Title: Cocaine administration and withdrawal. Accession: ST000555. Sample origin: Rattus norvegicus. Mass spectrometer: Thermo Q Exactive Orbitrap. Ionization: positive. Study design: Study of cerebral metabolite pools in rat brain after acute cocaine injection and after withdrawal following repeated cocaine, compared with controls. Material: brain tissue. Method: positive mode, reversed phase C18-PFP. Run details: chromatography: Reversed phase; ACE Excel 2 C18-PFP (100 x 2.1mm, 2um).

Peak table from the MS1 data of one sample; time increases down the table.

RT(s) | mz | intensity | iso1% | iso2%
351 | 899.7 | 2.3e4 | - | -
351 | 933.5 | 2.3e4 | 85 | -
351 | 757.4 | 2.3e4 | - | -
351 | 702.6 | 2.3e4 | - | -
351 | 767.3 | 2.3e4 | - | -
352 | 974.7 | 9.3e4 | - | -
352 | 857.7 | 6.1e4 | - | -
352 | 624.3 | 4.8e4 | - | -
352 | 973.9 | 4.5e4 | - | -
352 | 492.3 | 4.4e4 | 51 | -
352 | 727.9 | 4.2e4 | - | -
352 | 773.6 | 4.0e4 | - | -
352 | 239.3 | 3.6e4 | - | -
352 | 601.5 | 3.5e4 | - | -
352 | 697.5 | 3.2e4 | - | -
352 | 398.4 | 3.0e4 | - | -
352 | 734.5 | 2.9e4 | - | -
352 | 959.9 | 2.8e4 | - | -
352 | 772.9 | 2.8e4 | - | -
352 | 748.6 | 2.7e4 | 76 | -
352 | 751.4 | 2.6e4 | - | -
352 | 752.4 | 2.6e4 | 62 | -
352 | 581.2 | 2.4e4 | - | -
352 | 776.5 | 2.3e4 | - | -
352 | 975.4 | 4.5e4 | - | -
352 | 868.6 | 4.3e4 | - | -
352 | 368.3 | 2.9e4 | - | -
352 | 977.6 | 2.6e4 | - | -
352 | 683.3 | 2.4e4 | - | -
352 | 750.4 | 2.4e4 | - | -
352 | 681.8 | 2.3e4 | - | -
352 | 754.1 | 2.2e4 | - | -
352 | 375.4 | 7.6e4 | - | -
354 | 913.7 | 4.7e4 | - | -
354 | 160.4 | 3.9e4 | - | -
354 | 282.9 | 4.2e4 | - | -
354 | 336.3 | 2.4e4 | - | -
354 | 931.0 | 2.2e4 | - | -
355 | 274.4 | 2.2e4 | - | -
356 | 511.0 | 4.6e4 | - | -
356 | 800.7 | 4.2e4 | - | -
356 | 904.8 | 3.7e4 | 78 | -
356 | 494.6 | 3.3e4 | - | -
356 | 887.7 | 3.2e4 | - | -
356 | 856.5 | 2.6e4 | - | -
356 | 848.6 | 2.3e4 | - | -
356 | 917.0 | 2.2e4 | - | -
356 | 409.3 | 9.7e4 | - | -
356 | 153.2 | 5.8e4 | - | -
356 | 440.3 | 5.4e4 | - | -
356 | 882.2 | 4.5e4 | - | -
356 | 891.2 | 4.1e4 | 90 | -
356 | 864.8 | 3.5e4 | - | -
356 | 530.4 | 3.5e4 | - | -
356 | 933.5 | 3.4e4 | - | -
356 | 529.6 | 3.3e4 | - | -
356 | 618.5 | 3.1e4 | - | -
356 | 730.8 | 2.8e4 | 56 | -
356 | 509.3 | 2.8e4 | - | -
356 | 483.3 | 2.5e4 | - | -
356 | 935.9 | 2.4e4 | - | -
356 | 525.5 | 2.4e4 | - | -
356 | 951.1 | 2.4e4 | - | -
356 | 479.4 | 2.3e4 | - | -
356 | 903.3 | 2.3e4 | - | -
356 | 407.9 | 2.3e4 | - | -
356 | 551.0 | 2.2e4 | - | -
357 | 510.2 | 5.9e4 | - | -
357 | 426.2 | 5.5e4 | - | -
357 | 742.3 | 4.8e4 | - | -
357 | 817.3 | 4.7e4 | - | -
357 | 873.2 | 4.4e4 | - | -
357 | 421.9 | 4.4e4 | - | -
357 | 423.0 | 4.0e4 | - | -
357 | 798.8 | 4.0e4 | 76 | -
357 | 865.8 | 3.9e4 | 58 | -
357 | 888.5 | 3.8e4 | 81 | -
357 | 674.4 | 2.9e4 | - | -
357 | 578.6 | 2.9e4 | - | -
357 | 734.5 | 2.9e4 | - | -
357 | 711.8 | 2.7e4 | 73 | -
357 | 631.0 | 2.6e4 | - | -
357 | 722.2 | 2.4e4 | 48 | -
357 | 507.8 | 2.3e4 | - | -
357 | 960.7 | 2.2e4 | 62 | -
357 | 185.1 | 9.5e4 | - | -
357 | 528.2 | 9.1e4 | - | -
357 | 681.3 | 7.7e4 | - | -
357 | 623.6 | 6.1e4 | - | -
357 | 827.5 | 5.3e4 | - | -
357 | 459.1 | 4.9e4 | 39 | -
357 | 988.7 | 3.8e4 | - | -
357 | 930.3 | 3.6e4 | - | -
357 | 468.2 | 2.9e4 | - | -
357 | 484.6 | 2.9e4 | - | -
357 | 593.6 | 2.7e4 | - | -
357 | 687.2 | 2.7e4 | - | -
357 | 966.2 | 2.4e4 | - | -
358 | 528.9 | 7.4e4 | - | -
358 | 624.6 | 4.4e4 | - | -
